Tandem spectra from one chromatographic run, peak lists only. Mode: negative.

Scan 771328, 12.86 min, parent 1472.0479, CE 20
303.229 3%
329.256 5%
636.077 5%
722.513 81%
723.518 13%
748.465 5%
748.529 100%
749.533 6%
773.521 3%
1472.044 10%

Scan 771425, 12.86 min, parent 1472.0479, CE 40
303.231 40%
329.248 5%
462.299 6%
722.512 65%
748.529 100%
749.534 10%
1138.360 3%

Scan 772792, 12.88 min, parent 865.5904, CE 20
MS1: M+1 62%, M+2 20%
112.986 100%
138.821 3%
198.112 11%
276.990 6%
288.290 11%
303.236 8%
572.530 5%
737.584 3%
805.588 13%
806.546 11%

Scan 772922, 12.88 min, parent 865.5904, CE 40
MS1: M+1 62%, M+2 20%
112.985 100%
113.017 3%
113.058 45%
132.841 5%
155.011 35%
168.040 36%
257.108 4%
257.156 27%
283.266 15%
285.203 9%
285.263 14%
329.251 40%
332.991 6%
441.666 5%
466.000 37%
475.173 7%
492.341 21%
534.612 8%
551.016 35%
554.007 32%
585.329 23%
689.103 4%
711.772 10%
803.616 12%
830.734 16%
860.821 3%

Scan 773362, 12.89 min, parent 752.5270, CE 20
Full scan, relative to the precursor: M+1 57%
196.036 7%
201.000 3%
269.247 50%
303.231 100%
304.235 27%
305.251 42%
330.249 9%
332.260 9%
416.974 4%
442.999 11%
464.278 17%
464.300 10%
466.298 19%
482.031 5%
556.472 7%
588.976 4%
666.501 28%
691.569 6%
692.568 18%
752.528 75%

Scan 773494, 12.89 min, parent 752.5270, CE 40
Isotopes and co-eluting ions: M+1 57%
152.995 15%
197.003 18%
227.003 6%
241.213 36%
259.246 23%
269.120 4%
269.249 100%
285.262 5%
286.262 11%
303.233 75%
304.235 14%
305.238 13%
345.988 13%
363.005 10%
370.987 8%
375.228 14%
403.941 4%
419.990 7%
430.993 10%
444.990 11%
448.002 7%
678.655 22%
692.573 7%

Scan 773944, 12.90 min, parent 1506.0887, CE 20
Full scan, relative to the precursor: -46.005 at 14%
629.252 4%
658.761 8%
722.513 85%
723.509 8%
724.861 3%
742.533 4%
748.199 3%
748.526 49%
749.738 3%
750.539 7%
751.536 5%
752.529 6%
753.538 5%
760.523 5%
761.514 9%
799.356 3%
816.593 4%
1039.027 6%
1310.048 3%
1371.578 3%
1446.117 5%
1446.179 3%
1487.841 3%
1506.091 100%

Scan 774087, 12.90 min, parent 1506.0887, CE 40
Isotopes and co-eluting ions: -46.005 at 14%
259.241 15%
272.997 6%
288.284 4%
303.230 39%
344.569 5%
446.976 3%
673.480 8%
692.581 3%
700.527 8%
722.510 100%
723.523 10%
748.530 48%
749.529 5%
752.522 9%
753.544 12%
760.525 15%
774.544 5%
790.537 8%
1040.890 3%

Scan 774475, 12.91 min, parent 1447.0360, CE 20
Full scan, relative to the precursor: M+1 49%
722.514 85%
723.513 100%
724.519 14%
797.612 4%
1447.036 9%

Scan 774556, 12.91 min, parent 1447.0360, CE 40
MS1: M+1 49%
260.245 3%
303.235 40%
304.236 20%
336.989 6%
418.275 8%
436.288 11%
437.287 10%
482.259 7%
595.016 4%
611.075 4%
703.514 5%
722.511 87%
723.470 4%
723.515 100%
724.512 10%
741.516 4%

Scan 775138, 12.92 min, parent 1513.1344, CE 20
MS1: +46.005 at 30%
253.217 5%
364.111 4%
582.271 3%
673.475 6%
699.515 7%
700.526 16%
701.523 4%
722.512 8%
737.585 18%
748.530 6%
753.017 3%
759.069 7%
760.521 100%
760.985 5%
761.530 19%
762.512 5%
789.531 3%
796.600 6%
797.604 23%
798.614 10%
1288.625 4%
1513.140 35%

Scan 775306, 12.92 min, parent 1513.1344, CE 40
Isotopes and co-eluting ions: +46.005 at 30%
152.994 10%
253.220 6%
288.288 4%
303.230 7%
304.237 5%
305.248 10%
389.204 7%
453.613 8%
673.481 16%
674.482 5%
699.483 9%
700.527 37%
701.539 5%
722.516 18%
724.508 5%
736.574 4%
737.580 34%
748.532 5%
760.328 5%
760.517 100%
761.515 13%
762.527 6%
767.541 5%
788.525 5%
797.605 10%
1044.044 4%
1050.458 4%
1293.068 4%

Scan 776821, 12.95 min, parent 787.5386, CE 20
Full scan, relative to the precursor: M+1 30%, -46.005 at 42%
152.987 10%
253.215 5%
255.237 8%
280.241 11%
281.250 9%
282.252 18%
380.985 4%
415.230 6%
417.239 10%
418.238 19%
419.257 5%
420.266 9%
421.259 11%
434.239 15%
435.249 4%
437.274 7%
438.268 7%
519.992 17%
700.499 100%
700.639 4%
701.090 4%
701.509 6%
701.828 9%
725.429 10%
727.544 50%
727.714 4%
738.133 5%
787.534 49%

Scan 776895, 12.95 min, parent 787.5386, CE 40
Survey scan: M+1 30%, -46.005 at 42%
152.995 31%
153.999 15%
241.217 17%
242.216 11%
253.216 9%
253.288 4%
277.212 9%
278.225 11%
281.248 100%
282.248 34%
283.263 42%
284.268 58%
288.286 26%
309.283 12%
361.009 10%
417.237 5%
418.242 17%
420.261 21%
438.276 9%
466.325 8%
491.329 3%
557.340 7%
560.020 8%
668.074 8%
727.503 12%

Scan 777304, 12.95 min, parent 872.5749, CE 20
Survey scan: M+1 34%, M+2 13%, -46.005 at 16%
100.026 1%
228.889 1%
303.231 4%
303.283 1%
361.339 1%
405.287 3%
509.020 4%
568.337 1%
728.988 1%
729.046 2%
773.011 1%
785.607 2%
872.572 100%

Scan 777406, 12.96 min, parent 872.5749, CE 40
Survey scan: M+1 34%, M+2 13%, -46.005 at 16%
152.939 6%
217.922 9%
241.010 40%
242.018 8%
260.263 14%
291.234 5%
292.135 6%
303.234 66%
304.237 29%
307.123 6%
325.021 7%
403.267 23%
404.262 16%
405.231 11%
405.271 53%
406.281 100%
422.273 13%
470.999 14%
510.969 4%
511.052 11%
565.314 12%
566.316 11%
567.331 18%
568.332 11%
586.336 20%
587.343 15%
709.512 13%
872.578 85%

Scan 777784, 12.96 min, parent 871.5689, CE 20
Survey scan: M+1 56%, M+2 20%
241.010 3%
241.035 1%
303.983 3%
305.242 3%
402.994 5%
403.378 1%
405.274 5%
405.789 1%
462.007 2%
465.032 3%
480.523 1%
514.994 2%
567.341 5%
576.054 1%
603.308 1%
772.045 2%
871.570 100%

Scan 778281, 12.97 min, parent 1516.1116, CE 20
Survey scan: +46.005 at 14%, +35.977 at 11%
722.510 50%
724.538 4%
748.528 100%
762.552 8%
766.533 3%
799.598 7%
810.516 5%
1269.674 5%
1516.105 98%

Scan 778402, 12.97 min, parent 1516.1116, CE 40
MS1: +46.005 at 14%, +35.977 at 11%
113.058 3%
303.178 4%
303.233 26%
338.982 10%
368.278 3%
578.346 4%
675.479 5%
701.473 3%
702.537 7%
711.623 4%
722.511 100%
724.524 10%
737.574 5%
740.530 5%
748.532 83%
748.627 6%
749.542 6%
750.544 3%
761.523 3%
764.550 5%
766.466 3%
790.548 4%
791.534 6%
1407.043 6%

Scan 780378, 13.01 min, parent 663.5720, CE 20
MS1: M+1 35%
161.093 3%
175.059 1%
215.128 2%
247.221 1%
337.754 1%
343.973 2%
380.966 6%
437.031 4%
452.013 2%
491.009 2%
499.012 3%
566.911 1%
605.588 6%
623.063 5%
645.565 1%
645.609 9%
663.572 100%

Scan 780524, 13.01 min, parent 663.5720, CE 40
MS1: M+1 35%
137.096 17%
168.115 10%
180.987 6%
198.805 2%
203.142 11%
217.105 5%
217.802 4%
248.977 21%
266.986 13%
278.740 1%
288.004 5%
314.767 1%
319.066 1%
327.004 1%
402.200 1%
438.982 21%
458.482 1%
473.764 1%
479.792 1%
515.991 1%
605.579 9%
606.075 3%
619.620 21%
632.986 2%
639.212 4%
645.614 1%
646.440 1%
663.574 100%

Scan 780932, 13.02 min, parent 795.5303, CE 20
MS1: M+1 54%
153.917 1%
227.131 2%
287.286 9%
288.290 4%
349.291 1%
369.935 3%
378.098 1%
387.382 1%
463.001 1%
539.293 1%
569.049 1%
642.984 1%
731.042 1%
735.557 3%
735.716 2%
736.504 2%
736.568 4%
736.594 4%
749.571 3%
791.075 1%
795.530 100%

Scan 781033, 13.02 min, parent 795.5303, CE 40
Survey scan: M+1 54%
228.207 6%
241.217 6%
255.234 3%
286.280 3%
287.286 10%
315.039 5%
315.075 1%
318.980 3%
409.996 3%
507.271 1%
539.292 10%
577.239 1%
603.792 1%
629.344 1%
691.052 2%
795.527 100%

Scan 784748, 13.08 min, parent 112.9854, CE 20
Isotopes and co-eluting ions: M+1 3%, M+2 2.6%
101.776 100%

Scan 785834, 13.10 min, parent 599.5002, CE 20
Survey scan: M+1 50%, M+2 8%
183.141 94%
183.163 12%
278.328 11%
306.152 6%
316.675 21%
331.312 6%
344.380 7%
351.376 12%
368.976 39%
370.155 10%
375.001 61%
377.017 48%
414.971 100%
449.548 8%
499.345 9%
506.447 8%
527.961 6%
553.271 67%
555.054 45%
588.276 11%

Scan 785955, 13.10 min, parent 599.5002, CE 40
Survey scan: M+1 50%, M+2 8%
108.071 3%
109.133 6%
130.996 5%
147.929 5%
184.995 68%
220.989 56%
223.145 7%
241.072 7%
308.977 39%
329.183 5%
353.171 5%
357.419 7%
366.100 44%
366.985 43%
367.012 10%
375.005 100%
393.378 6%
422.390 5%
422.716 17%
431.734 3%
467.121 6%
476.765 6%
576.989 7%

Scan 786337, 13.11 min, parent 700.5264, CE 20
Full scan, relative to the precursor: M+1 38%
118.995 9%
253.218 100%
280.227 3%
281.251 16%
348.050 4%
389.000 5%
444.272 5%
446.296 4%
450.015 8%
464.309 8%
464.345 7%
700.530 59%

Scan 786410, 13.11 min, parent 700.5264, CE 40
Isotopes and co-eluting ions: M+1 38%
118.989 18%
140.012 4%
178.021 8%
180.043 4%
204.988 3%
216.989 11%
253.217 100%
254.218 9%
260.994 7%
281.250 33%
392.986 4%
403.267 8%
445.291 4%
464.311 10%
498.983 4%
686.351 8%

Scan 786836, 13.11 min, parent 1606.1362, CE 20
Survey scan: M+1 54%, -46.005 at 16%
286.285 7%
303.235 4%
453.019 4%
812.578 3%
821.542 3%
838.590 5%
887.567 100%
888.569 75%
889.000 4%
889.466 3%
889.575 14%
890.140 4%
890.612 9%
1195.063 3%
1606.130 25%

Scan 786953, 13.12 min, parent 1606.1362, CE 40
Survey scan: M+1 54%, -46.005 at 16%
277.599 6%
329.244 3%
752.555 6%
778.579 6%
794.570 3%
811.562 4%
812.591 4%
887.563 76%
888.569 100%
889.530 5%
889.594 5%
890.571 5%
913.572 8%

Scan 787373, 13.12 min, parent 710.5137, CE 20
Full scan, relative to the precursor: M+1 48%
111.006 8%
140.010 7%
163.014 9%
172.106 6%
173.041 5%
192.122 5%
196.036 4%
288.292 6%
291.233 100%
292.238 4%
305.248 6%
431.013 5%
436.281 7%
467.022 5%
539.424 5%
546.976 11%
692.674 5%
710.513 55%

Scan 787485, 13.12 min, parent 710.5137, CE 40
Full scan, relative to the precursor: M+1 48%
111.044 4%
126.030 3%
136.964 10%
140.012 6%
173.043 11%
239.239 5%
241.218 15%
280.998 7%
288.288 21%
289.298 7%
291.233 100%
304.047 6%
305.244 14%
335.012 4%
418.270 5%
436.279 22%
499.976 4%
516.994 5%
531.047 5%

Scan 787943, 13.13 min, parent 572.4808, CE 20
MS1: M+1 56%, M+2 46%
115.130 3%
159.009 18%
174.982 92%
207.050 4%
221.043 54%
241.007 8%
247.068 6%
249.813 5%
276.776 4%
281.761 13%
291.912 8%
305.025 100%
305.060 9%
310.994 18%
345.813 9%
394.996 77%
407.122 5%
412.732 4%
432.992 29%
442.009 15%
451.186 7%
464.502 17%
468.018 10%
474.816 3%
517.928 4%
551.178 4%
554.603 5%
566.134 6%

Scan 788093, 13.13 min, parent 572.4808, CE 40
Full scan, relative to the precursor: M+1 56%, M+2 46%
179.122 9%
261.990 85%
267.995 39%
269.822 7%
275.102 5%
294.716 5%
298.354 13%
306.976 53%
339.020 61%
346.001 20%
347.983 21%
364.997 100%
365.039 7%
368.352 4%
380.677 9%
384.233 6%
390.396 14%
392.944 10%
402.798 17%
413.269 4%
413.933 4%
424.791 8%
439.411 8%
462.975 14%
489.435 6%
509.292 8%
543.783 7%
560.531 6%

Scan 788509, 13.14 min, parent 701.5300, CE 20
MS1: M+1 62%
165.015 20%
227.201 20%
253.217 83%
253.907 3%
254.219 38%
254.839 6%
255.232 5%
267.237 17%
280.212 8%
280.235 17%
281.245 28%
282.250 19%
405.013 7%
418.277 5%
419.257 9%
431.992 20%
445.274 8%
464.317 12%
465.306 11%
541.637 3%
658.042 5%
667.972 4%
701.533 100%

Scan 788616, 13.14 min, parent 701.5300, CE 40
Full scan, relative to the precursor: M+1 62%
140.012 7%
253.217 100%
254.057 4%
254.221 27%
278.988 9%
280.236 10%
281.247 38%
282.249 18%
283.257 3%
335.037 11%
399.991 9%
426.987 4%
447.314 9%
464.314 5%
476.963 3%

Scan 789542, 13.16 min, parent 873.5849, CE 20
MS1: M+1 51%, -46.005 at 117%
122.025 2%
237.057 3%
238.994 6%
241.213 2%
291.231 4%
301.012 5%
307.258 5%
402.366 1%
403.259 3%
510.980 2%
547.739 1%
562.962 2%
566.730 6%
583.335 2%
593.677 2%
649.006 1%
687.158 1%
699.522 2%
732.041 2%
738.849 1%
746.071 2%
756.503 1%
786.596 3%
814.608 2%
819.678 2%
837.468 3%
873.584 100%

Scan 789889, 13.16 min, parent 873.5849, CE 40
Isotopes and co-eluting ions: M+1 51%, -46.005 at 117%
222.994 11%
241.007 26%
259.237 5%
307.165 12%
307.264 100%
307.347 4%
308.273 16%
317.158 10%
318.296 4%
364.299 8%
403.168 7%
403.264 61%
403.483 5%
404.264 7%
405.278 11%
421.266 9%
445.987 8%
487.988 11%
566.311 6%
577.543 4%
583.320 4%
771.757 3%
772.982 4%
838.005 8%
873.586 21%

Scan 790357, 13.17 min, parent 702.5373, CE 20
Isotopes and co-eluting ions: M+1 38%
140.012 31%
165.019 46%
189.011 19%
253.217 100%
254.218 78%
256.240 30%
267.237 11%
281.246 26%
282.255 71%
283.256 19%
317.002 21%
360.972 12%
438.261 12%
448.275 16%
465.318 26%
466.288 18%
475.022 22%
484.995 12%
496.977 10%
498.021 13%
511.020 7%
520.999 9%
544.983 12%
557.999 16%
579.030 6%
639.300 11%
663.031 17%
702.534 91%

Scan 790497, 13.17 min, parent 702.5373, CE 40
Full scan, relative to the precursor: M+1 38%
118.992 18%
124.999 12%
152.992 15%
165.016 8%
170.985 22%
236.996 22%
237.223 10%
246.994 4%
253.216 100%
253.803 5%
254.217 44%
255.231 29%
256.234 14%
267.227 17%
267.706 7%
269.249 12%
279.230 7%
281.245 49%
282.245 9%
359.033 20%
368.784 6%
388.251 4%
458.981 8%
465.319 15%
466.327 16%
494.009 26%
659.682 7%
702.545 5%

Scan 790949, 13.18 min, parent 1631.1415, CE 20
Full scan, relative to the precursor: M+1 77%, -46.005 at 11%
401.063 5%
887.465 3%
887.564 100%
888.518 4%
888.568 16%
889.572 10%
913.581 4%
915.062 5%
1631.148 19%

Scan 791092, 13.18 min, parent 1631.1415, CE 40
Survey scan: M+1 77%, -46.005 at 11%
281.004 4%
283.265 5%
306.253 4%
419.255 12%
887.562 100%
888.118 4%
888.157 3%
888.566 44%
889.574 5%
913.577 8%
914.584 4%

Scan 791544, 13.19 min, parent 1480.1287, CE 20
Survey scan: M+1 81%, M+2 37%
702.546 22%
728.554 3%
760.507 5%
761.531 5%
762.518 6%
762.565 100%
763.567 12%
1087.552 5%
1420.106 5%
1480.124 20%

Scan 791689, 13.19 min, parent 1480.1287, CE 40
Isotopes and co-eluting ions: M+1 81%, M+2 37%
227.202 4%
253.219 12%
675.475 5%
676.527 10%
686.513 3%
689.178 4%
698.524 4%
702.075 4%
702.543 100%
703.479 4%
703.542 5%
728.559 6%
748.532 7%
762.566 32%
763.567 6%
764.515 6%
1437.847 4%

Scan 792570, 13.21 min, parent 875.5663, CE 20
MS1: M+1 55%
120.068 1%
190.991 2%
283.263 2%
307.268 4%
321.281 2%
419.257 4%
443.834 1%
456.222 1%
485.390 4%
539.947 1%
581.308 4%
591.291 2%
606.036 1%
632.225 1%
671.034 3%
704.008 3%
714.976 6%
715.672 1%
726.638 1%
732.045 2%
803.425 3%
815.405 1%
816.461 3%
816.525 3%
847.742 2%
857.717 2%
875.569 100%

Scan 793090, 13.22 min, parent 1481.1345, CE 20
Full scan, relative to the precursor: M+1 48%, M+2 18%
231.820 6%
253.215 17%
651.284 9%
676.521 5%
702.540 25%
703.545 29%
728.470 5%
728.548 6%
729.561 4%
737.503 5%
761.491 4%
762.565 73%
762.807 3%
763.568 100%
763.885 6%
764.129 4%
764.568 21%
765.768 4%
1046.496 5%
1421.106 11%
1481.133 31%

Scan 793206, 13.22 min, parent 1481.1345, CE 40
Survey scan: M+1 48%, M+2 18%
131.005 4%
253.216 7%
254.220 4%
390.216 4%
410.076 10%
466.070 7%
702.546 100%
703.477 5%
703.548 98%
704.551 8%
705.016 6%
728.557 4%
745.546 8%
748.528 4%
761.532 5%
762.518 5%
762.568 46%
763.569 14%
1032.266 6%
1077.008 4%

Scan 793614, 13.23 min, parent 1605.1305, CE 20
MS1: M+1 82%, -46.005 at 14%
887.564 100%
887.787 4%
888.565 10%
888.617 4%
1605.130 17%

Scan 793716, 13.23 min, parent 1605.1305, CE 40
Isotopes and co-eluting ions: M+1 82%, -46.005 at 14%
222.993 4%
277.216 4%
887.563 100%
888.568 22%
889.523 4%

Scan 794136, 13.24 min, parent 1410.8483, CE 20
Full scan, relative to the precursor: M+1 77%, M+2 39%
492.348 4%
539.903 3%
666.505 2%
667.038 2%
698.503 4%
734.576 1%
817.330 1%
819.767 1%
823.125 1%
975.539 4%
1039.085 4%
1119.756 3%
1149.077 2%
1180.930 1%
1363.115 3%
1399.125 1%
1410.848 100%

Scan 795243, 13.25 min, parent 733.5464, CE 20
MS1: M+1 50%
227.200 67%
228.199 21%
255.233 54%
255.778 4%
441.317 7%
449.314 100%
450.316 20%
470.086 10%
477.345 51%
526.075 5%
547.005 9%
587.334 8%
600.601 3%
629.050 6%
714.033 28%
733.537 34%

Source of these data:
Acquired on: Agilent 6560 Ion Mobility
Sample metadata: method: negative mode, DDA, reversed phase lipidomics; run type: pooled QC; chromatography: Reversed phase; Thermo Hypersil GOLD aQ (100 x 2.1mm,1.9um); material: Kidney
Study: Hypertonic stress promotes intracellular lipid accumulation via glutamine anaplerosis
